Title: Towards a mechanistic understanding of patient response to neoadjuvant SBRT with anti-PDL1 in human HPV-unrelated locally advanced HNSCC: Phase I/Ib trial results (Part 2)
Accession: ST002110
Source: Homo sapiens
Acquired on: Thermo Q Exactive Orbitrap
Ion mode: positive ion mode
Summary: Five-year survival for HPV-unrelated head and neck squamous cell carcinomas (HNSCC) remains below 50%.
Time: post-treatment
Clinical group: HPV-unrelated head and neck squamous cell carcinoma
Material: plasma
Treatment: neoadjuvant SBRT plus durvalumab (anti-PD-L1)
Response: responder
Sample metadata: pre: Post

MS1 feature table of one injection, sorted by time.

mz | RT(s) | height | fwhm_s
727.835 | 42 | 4.6e5 | 2
655.987 | 42 | 4.3e5 | 2
463.960 | 42 | 3.7e5 | 2
733.833 | 42 | 3.3e5 | 2
654.988 | 42 | 3.2e5 | 2
462.961 | 42 | 3.2e5 | 2
328.983 | 42 | 2.1e5 | 2
677.970 | 42 | 1.8e5 | 2
527.002 | 42 | 1.8e5 | 2
287.979 | 42 | 3.6e5 | 3
673.848 | 42 | 3.1e5 | 4
423.007 | 42 | 3.0e5 | 2
217.104 | 42 | 3.0e5 | 2
689.808 | 42 | 2.7e5 | 1
278.024 | 42 | 2.2e5 | 3
719.819 | 42 | 2.2e5 | 1
623.027 | 42 | 2.1e5 | 2
126.022 | 42 | 2.1e5 | 4
761.829 | 42 | 1.9e5 | 2
181.025 | 42 | 1.6e5 | 2
354.954 | 42 | 1.6e5 | 3
195.122 | 42 | 1.4e5 | 2
717.839 | 42 | 1.3e5 | 1
135.003 | 43 | 2.2e5 | 1
301.140 | 43 | 1.6e5 | 2
122.547 | 43 | 1.5e5 | 1
185.128 | 43 | 1.5e5 | 4
97.991 | 43 | 1.5e5 | 2
866.739 | 43 | 8.6e4 | 4
151.048 | 43 | 8.1e4 | 1
336.944 | 43 | 3.2e5 | 3
167.013 | 43 | 2.9e5 | 3
417.061 | 43 | 2.6e5 | 2
439.043 | 43 | 2.6e5 | 2
82.537 | 43 | 2.6e5 | 2
227.079 | 43 | 2.3e5 | 2
139.018 | 43 | 2.2e5 | 3
111.039 | 43 | 2.2e5 | 7
125.986 | 43 | 1.9e5 | 3
151.035 | 43 | 1.6e5 | 2
99.531 | 43 | 1.4e5 | 9
274.953 | 43 | 1.1e5 | 2
246.170 | 43 | 8.2e4 | 4
249.018 | 43 | 8.0e4 | 7
265.081 | 43 | 6.2e4 | 3
411.044 | 43 | 6.0e4 | 1
872.749 | 43 | 4.2e5 | 2
82.945 | 43 | 4.1e5 | 2
262.997 | 43 | 3.3e5 | 11
316.938 | 43 | 3.1e5 | 1
172.956 | 43 | 2.6e5 | 7
244.079 | 43 | 2.2e5 | 2
716.699 | 43 | 2.0e5 | 2
142.948 | 43 | 1.9e5 | 2
816.821 | 43 | 1.7e5 | 2
191.040 | 43 | 1.4e5 | 1
261.010 | 43 | 1.3e5 | 2
838.802 | 43 | 1.3e5 | 2
215.983 | 43 | 1.2e5 | 2
539.867 | 43 | 1.2e5 | 3
164.930 | 43 | 1.1e5 | 1
356.957 | 43 | 1.1e5 | 2
826.768 | 43 | 1.0e5 | 2
176.953 | 43 | 1.0e5 | 2
217.979 | 43 | 9.8e4 | 4
318.013 | 43 | 5.4e4 | 4
126.895 | 44 | 1.9e5 | 2
124.897 | 44 | 1.5e5 | 2
639.767 | 44 | 4.8e4 | 3
243.099 | 44 | 9.6e4 | 3
158.154 | 44 | 5.4e4 | 4
677.785 | 44 | 2.9e5 | 4
655.801 | 44 | 2.2e5 | 2
167.047 | 44 | 1.5e5 | 2
367.892 | 44 | 1.4e5 | 3
377.377 | 44 | 1.3e5 | 5
657.819 | 44 | 1.2e5 | 5
748.697 | 44 | 1.0e5 | 5
673.812 | 44 | 8.8e4 | 2
219.040 | 44 | 8.2e4 | 3
782.804 | 44 | 6.9e4 | 3
444.852 | 44 | 6.7e4 | 3
750.813 | 44 | 4.6e4 | 3
155.107 | 44 | 4.3e4 | 3
318.956 | 45 | 4.0e5 | 3
192.053 | 45 | 2.3e5 | 3
140.011 | 45 | 2.1e5 | 5
213.147 | 45 | 8.2e4 | 64
148.039 | 45 | 6.4e4 | 3
189.066 | 45 | 6.3e4 | 3
487.871 | 45 | 5.6e4 | 4
187.050 | 45 | 4.9e4 | 2
712.752 | 45 | 2.1e5 | 5
111.007 | 45 | 1.5e5 | 2
342.957 | 45 | 6.0e4 | 2
707.668 | 45 | 3.8e4 | 2
317.948 | 45 | 3.7e4 | 2
488.880 | 45 | 5.7e4 | 4
97.076 | 45 | 1.3e5 | 11
864.720 | 45 | 5.5e4 | 2
831.792 | 45 | 4.6e4 | 2
196.091 | 45 | 4.3e4 | 3
123.040 | 46 | 1.9e5 | 7
112.519 | 46 | 8.3e4 | 3
862.723 | 46 | 7.4e4 | 6
183.020 | 46 | 6.9e4 | 7
75.044 | 46 | 4.5e4 | 4
216.981 | 46 | 3.5e5 | 7
218.978 | 46 | 1.5e5 | 6
313.034 | 46 | 1.4e5 | 3
322.949 | 46 | 1.2e5 | 5
295.024 | 46 | 1.2e5 | 5
281.008 | 46 | 1.0e5 | 9
304.024 | 46 | 8.9e4 | 8
210.009 | 46 | 8.5e4 | 7
348.937 | 46 | 7.9e4 | 3
256.030 | 46 | 6.7e4 | 6
94.546 | 46 | 5.7e4 | 4
741.011 | 46 | 4.8e4 | 2
687.863 | 46 | 4.7e4 | 3
175.955 | 46 | 4.6e5 | 9
177.951 | 46 | 1.6e5 | 8
548.983 | 46 | 1.1e5 | 3
143.981 | 46 | 8.2e4 | 8
213.983 | 46 | 7.2e4 | 6
306.912 | 46 | 5.8e4 | 4
109.522 | 46 | 5.5e4 | 8
283.919 | 46 | 5.4e4 | 8
387.957 | 46 | 5.3e4 | 6
183.101 | 46 | 4.2e4 | 2
138.995 | 46 | 4.0e4 | 2
125.071 | 46 | 4.0e4 | 2
745.844 | 47 | 6.0e4 | 3
672.830 | 47 | 4.2e4 | 2
221.024 | 47 | 3.8e4 | 2
237.087 | 47 | 3.5e4 | 5
763.827 | 47 | 4.4e5 | 2
621.052 | 47 | 2.8e5 | 3
423.007 | 47 | 2.7e5 | 6
623.027 | 47 | 1.6e5 | 3
431.000 | 47 | 1.5e5 | 4
464.957 | 47 | 1.5e5 | 5
281.922 | 47 | 1.5e5 | 6
123.044 | 47 | 1.4e5 | 2
99.092 | 47 | 1.3e5 | 5
445.000 | 47 | 1.3e5 | 3
676.972 | 47 | 8.3e4 | 3
101.023 | 47 | 6.5e4 | 3
231.994 | 47 | 6.1e4 | 5
129.102 | 47 | 5.7e4 | 5
143.118 | 47 | 5.5e4 | 5
219.904 | 47 | 5.5e4 | 3
110.522 | 47 | 4.8e4 | 5
134.928 | 47 | 4.6e4 | 4
145.513 | 47 | 3.6e4 | 2
463.960 | 47 | 4.3e5 | 4
331.007 | 47 | 4.1e5 | 15
332.004 | 47 | 3.6e5 | 14
462.962 | 47 | 3.3e5 | 5
655.988 | 47 | 2.9e5 | 3
165.055 | 47 | 2.7e5 | 2
133.032 | 47 | 2.5e5 | 2
141.994 | 47 | 2.3e5 | 6
495.931 | 47 | 2.2e5 | 4
687.829 | 47 | 2.1e5 | 6
654.989 | 47 | 2.0e5 | 4
75.063 | 47 | 1.9e5 | 8
431.029 | 47 | 1.7e5 | 4
409.047 | 47 | 1.5e5 | 3
181.014 | 47 | 1.5e5 | 9
835.059 | 47 | 1.4e5 | 3
644.037 | 47 | 1.3e5 | 3
333.001 | 47 | 1.2e5 | 14
637.016 | 47 | 1.1e5 | 3
325.006 | 47 | 1.0e5 | 7
329.006 | 47 | 9.5e4 | 6
677.970 | 47 | 9.1e4 | 4
388.955 | 47 | 9.1e4 | 5
527.002 | 47 | 7.6e4 | 3
652.988 | 47 | 7.5e4 | 5
232.988 | 47 | 7.1e4 | 5
132.531 | 47 | 7.0e4 | 8
98.014 | 47 | 6.5e4 | 8
277.972 | 47 | 6.4e4 | 5
124.956 | 47 | 6.1e4 | 8
282.930 | 47 | 6.0e4 | 5
701.845 | 47 | 5.7e4 | 4
645.817 | 47 | 5.7e4 | 4
141.989 | 47 | 4.7e4 | 4
286.983 | 47 | 4.4e4 | 6
140.082 | 47 | 4.4e4 | 7
129.980 | 47 | 4.2e4 | 6
192.069 | 47 | 3.2e4 | 1
460.962 | 48 | 1.8e5 | 4
455.959 | 48 | 1.2e5 | 4
689.845 | 48 | 1.1e5 | 6
87.055 | 48 | 7.0e4 | 50
171.006 | 48 | 6.4e4 | 7
616.037 | 48 | 6.1e4 | 4
497.927 | 48 | 6.1e4 | 5
307.024 | 48 | 5.8e4 | 5
601.045 | 48 | 5.2e4 | 3
490.974 | 48 | 5.1e4 | 2
293.044 | 48 | 5.1e4 | 6
327.001 | 48 | 5.0e4 | 4
199.180 | 48 | 4.8e4 | 3
673.962 | 48 | 4.7e4 | 3
150.996 | 48 | 4.2e4 | 6
232.953 | 48 | 4.1e4 | 5
319.983 | 48 | 3.6e4 | 3
172.004 | 48 | 1.7e5 | 7
127.979 | 48 | 1.4e5 | 7
169.006 | 48 | 1.2e5 | 6
107.019 | 48 | 5.7e4 | 13
561.937 | 48 | 5.1e4 | 5
181.049 | 48 | 3.8e4 | 2
450.959 | 48 | 2.1e5 | 3
106.086 | 48 | 1.5e5 | 3
415.964 | 48 | 1.4e5 | 9
459.954 | 48 | 1.3e5 | 9
130.978 | 48 | 9.9e4 | 8
319.014 | 48 | 8.0e4 | 9
106.520 | 48 | 7.8e4 | 5
130.988 | 48 | 6.4e4 | 6
155.003 | 48 | 5.5e4 | 7
135.003 | 48 | 4.3e4 | 4
165.983 | 48 | 3.8e4 | 3
117.102 | 49 | 3.3e5 | 5
134.039 | 49 | 1.7e5 | 5
301.003 | 49 | 1.2e5 | 5
142.991 | 49 | 1.0e5 | 7
89.071 | 49 | 8.4e4 | 11
90.091 | 49 | 6.2e4 | 3
131.985 | 49 | 6.2e4 | 7
120.102 | 49 | 5.5e4 | 26
119.081 | 49 | 5.1e4 | 3
642.987 | 49 | 4.7e4 | 7
102.013 | 49 | 4.0e4 | 4
190.979 | 49 | 3.5e4 | 4
108.023 | 49 | 1.0e5 | 7
342.030 | 49 | 6.4e4 | 8
295.974 | 49 | 3.4e4 | 3
131.534 | 49 | 1.4e5 | 5
159.013 | 49 | 6.3e4 | 3
180.034 | 49 | 5.7e4 | 3
184.026 | 49 | 4.6e4 | 2
233.982 | 49 | 4.3e4 | 3
199.029 | 49 | 4.1e4 | 3
316.941 | 49 | 3.9e4 | 3
152.995 | 49 | 3.8e4 | 3
244.987 | 49 | 3.4e4 | 3
182.985 | 50 | 3.6e5 | 5
168.013 | 50 | 3.5e5 | 4
473.949 | 50 | 2.4e5 | 12
315.079 | 50 | 1.8e5 | 7
475.946 | 50 | 8.8e4 | 5
335.977 | 50 | 8.7e4 | 8
168.983 | 50 | 8.5e4 | 7
176.983 | 50 | 6.4e4 | 5
137.987 | 50 | 6.1e4 | 3
237.955 | 50 | 5.9e4 | 6
181.033 | 50 | 5.9e4 | 4
214.003 | 50 | 5.6e4 | 4
125.972 | 50 | 5.6e4 | 8
132.048 | 50 | 5.2e4 | 8
317.939 | 50 | 4.8e4 | 4
186.987 | 50 | 4.2e4 | 5
169.977 | 50 | 4.1e4 | 4
285.984 | 50 | 4.0e4 | 2
338.985 | 50 | 3.7e4 | 3
167.017 | 50 | 3.5e4 | 2
125.071 | 50 | 3.2e4 | 3
196.045 | 50 | 3.0e4 | 2
166.018 | 50 | 4.7e4 | 4
326.003 | 51 | 7.0e4 | 8
240.008 | 51 | 3.6e4 | 2
95.085 | 51 | 3.6e4 | 3
96.515 | 51 | 3.7e4 | 4
145.097 | 51 | 4.6e4 | 4
148.988 | 51 | 4.1e4 | 7
145.513 | 51 | 3.6e4 | 2
179.093 | 51 | 3.3e4 | 2
116.107 | 52 | 1.6e5 | 8
123.055 | 52 | 1.5e5 | 9
488.879 | 52 | 1.1e5 | 8
134.117 | 52 | 1.1e5 | 6
539.955 | 52 | 8.5e4 | 8
538.957 | 52 | 8.4e4 | 8
535.949 | 52 | 7.4e4 | 9
72.044 | 52 | 6.2e4 | 5
536.956 | 52 | 5.1e4 | 5
128.071 | 52 | 4.7e4 | 2
118.050 | 52 | 4.6e4 | 4
92.071 | 52 | 4.5e4 | 25
199.180 | 52 | 4.2e4 | 2
226.055 | 52 | 3.1e4 | 2
393.982 | 52 | 4.5e5 | 5
433.978 | 52 | 3.5e5 | 4
763.828 | 52 | 3.4e5 | 2
133.032 | 52 | 3.3e5 | 2
615.035 | 52 | 3.2e5 | 3
212.008 | 52 | 2.8e5 | 3
308.021 | 52 | 2.6e5 | 2
211.058 | 52 | 2.6e5 | 3
469.999 | 52 | 2.6e5 | 4
171.029 | 52 | 2.3e5 | 2
125.023 | 52 | 1.6e5 | 3
427.981 | 52 | 1.4e5 | 5
152.034 | 52 | 1.4e5 | 3
444.972 | 52 | 1.3e5 | 4
235.092 | 52 | 1.3e5 | 7
510.862 | 52 | 1.2e5 | 8
199.042 | 52 | 1.2e5 | 4
189.039 | 52 | 1.0e5 | 3
651.981 | 52 | 9.6e4 | 7
380.010 | 52 | 8.8e4 | 7
446.973 | 52 | 8.5e4 | 4
234.060 | 52 | 8.4e4 | 3
647.026 | 52 | 7.8e4 | 4
207.050 | 52 | 7.4e4 | 3
430.974 | 52 | 6.9e4 | 5
188.055 | 52 | 6.6e4 | 2
231.994 | 52 | 6.5e4 | 2
452.990 | 52 | 5.1e4 | 3
807.061 | 52 | 5.1e4 | 3
101.023 | 52 | 4.9e4 | 2
391.987 | 52 | 4.6e4 | 4
686.918 | 52 | 4.4e4 | 5
220.051 | 52 | 4.0e4 | 5
85.028 | 52 | 3.5e4 | 6
123.044 | 52 | 4.0e5 | 2
633.008 | 52 | 3.9e5 | 3
68.997 | 52 | 3.3e5 | 3
238.092 | 52 | 2.5e5 | 10
631.007 | 52 | 2.1e5 | 4
87.007 | 52 | 2.0e5 | 3
96.044 | 52 | 2.0e5 | 2
374.108 | 52 | 2.0e5 | 2
143.034 | 52 | 1.7e5 | 3
119.049 | 52 | 1.5e5 | 2
180.029 | 52 | 1.4e5 | 3
192.068 | 52 | 1.3e5 | 2
229.155 | 52 | 1.3e5 | 2
599.057 | 52 | 1.0e5 | 3
349.017 | 52 | 1.0e5 | 18
786.141 | 52 | 9.2e4 | 1
385.061 | 52 | 9.2e4 | 2
538.036 | 52 | 9.2e4 | 5
104.053 | 52 | 8.9e4 | 1
322.077 | 52 | 8.1e4 | 4
839.052 | 52 | 6.4e4 | 4
202.118 | 52 | 6.4e4 | 2
594.114 | 52 | 6.0e4 | 2
287.956 | 52 | 5.7e4 | 8
144.066 | 52 | 5.6e4 | 30
232.521 | 52 | 5.5e4 | 2
546.038 | 52 | 5.1e4 | 1
233.138 | 52 | 4.7e4 | 4
308.522 | 52 | 4.3e4 | 2
227.200 | 52 | 4.0e4 | 4
621.005 | 53 | 2.4e5 | 4
629.998 | 53 | 1.1e5 | 4
160.060 | 53 | 4.2e4 | 3
529.041 | 53 | 3.9e4 | 3
369.351 | 53 | 3.8e4 | 3
122.060 | 53 | 3.0e4 | 2
328.983 | 53 | 3.2e5 | 6
443.980 | 53 | 2.3e5 | 4
350.015 | 53 | 1.3e5 | 14
446.004 | 53 | 1.2e5 | 5
354.011 | 53 | 9.8e4 | 7
220.993 | 53 | 8.4e4 | 4
103.095 | 53 | 8.2e4 | 24
601.045 | 53 | 6.9e4 | 4
255.231 | 53 | 6.5e4 | 63
127.075 | 53 | 6.2e4 | 5
245.980 | 53 | 5.7e4 | 9
235.071 | 53 | 4.7e4 | 7
347.928 | 53 | 4.6e4 | 8
458.007 | 53 | 4.5e4 | 4
169.097 | 53 | 4.3e4 | 2
384.988 | 53 | 4.1e4 | 3
356.010 | 53 | 3.9e4 | 5
318.957 | 53 | 3.6e4 | 3
305.967 | 53 | 2.2e5 | 8
451.988 | 53 | 1.7e5 | 4
426.982 | 53 | 1.5e5 | 5
324.129 | 53 | 1.3e5 | 4
238.988 | 53 | 9.7e4 | 7
114.055 | 53 | 6.5e4 | 11
132.066 | 53 | 6.3e4 | 13
85.065 | 53 | 6.3e4 | 55
98.096 | 53 | 5.5e4 | 23
221.492 | 53 | 5.2e4 | 4
101.096 | 53 | 4.2e4 | 2
354.285 | 53 | 4.1e4 | 3
99.080 | 53 | 3.4e4 | 3
219.047 | 54 | 2.3e5 | 57
280.162 | 54 | 1.2e5 | 61
661.840 | 54 | 1.3e5 | 8
